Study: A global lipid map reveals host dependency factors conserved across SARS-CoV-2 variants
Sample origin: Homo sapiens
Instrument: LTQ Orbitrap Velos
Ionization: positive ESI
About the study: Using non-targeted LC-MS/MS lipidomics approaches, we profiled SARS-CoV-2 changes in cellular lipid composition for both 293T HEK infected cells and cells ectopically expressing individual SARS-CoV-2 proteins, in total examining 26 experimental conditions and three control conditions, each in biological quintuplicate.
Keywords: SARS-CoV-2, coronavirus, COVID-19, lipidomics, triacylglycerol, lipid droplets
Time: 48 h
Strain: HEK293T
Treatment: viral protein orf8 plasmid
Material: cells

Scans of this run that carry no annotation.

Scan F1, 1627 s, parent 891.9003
strong (>30%): 341.355 605.602
medium (5-30%): 268.302 338.308
weak (<5%): 891.903

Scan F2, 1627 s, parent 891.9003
strong (>30%): 341.673 605.549 606.180
weak (<5%): 268.336

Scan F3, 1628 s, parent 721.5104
strong (>30%): 184.040 364.410 639.215 663.440 702.603 703.686
medium (5-30%): 338.222 366.431 660.842 661.609

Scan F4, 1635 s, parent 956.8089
strong (>30%): 956.796
medium (5-30%): 478.402 496.293 657.488 658.552 692.592 700.624 718.580 773.753 938.947

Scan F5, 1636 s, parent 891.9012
strong (>30%): 341.355 605.602
medium (5-30%): 268.302 338.308
weak (<5%): 891.902

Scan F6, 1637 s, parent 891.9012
strong (>30%): 605.620 606.259
medium (5-30%): 268.311
weak (<5%): 338.332

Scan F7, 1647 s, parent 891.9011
strong (>30%): 605.550 606.186
medium (5-30%): 268.323
weak (<5%): 338.377 873.925

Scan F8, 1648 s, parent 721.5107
strong (>30%): 183.997 365.388 382.438 660.726 661.767 702.740 703.743
medium (5-30%): 597.586 623.632 663.337

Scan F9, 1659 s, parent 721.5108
strong (>30%): 183.972 382.424 397.341 581.069 661.686 703.579
medium (5-30%): 338.411 364.450 366.434 465.210

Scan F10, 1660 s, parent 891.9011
strong (>30%): 341.355 605.602
medium (5-30%): 268.302 338.308
weak (<5%): 609.489 891.901

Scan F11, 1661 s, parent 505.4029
strong (>30%): 252.936 445.358 487.436 488.282 496.806
medium (5-30%): 281.259 423.092 433.325 447.202 461.376

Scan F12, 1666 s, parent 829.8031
strong (>30%): 546.532 570.585 571.555 572.535 573.534 600.546 601.571 829.803
medium (5-30%): 523.525 547.508
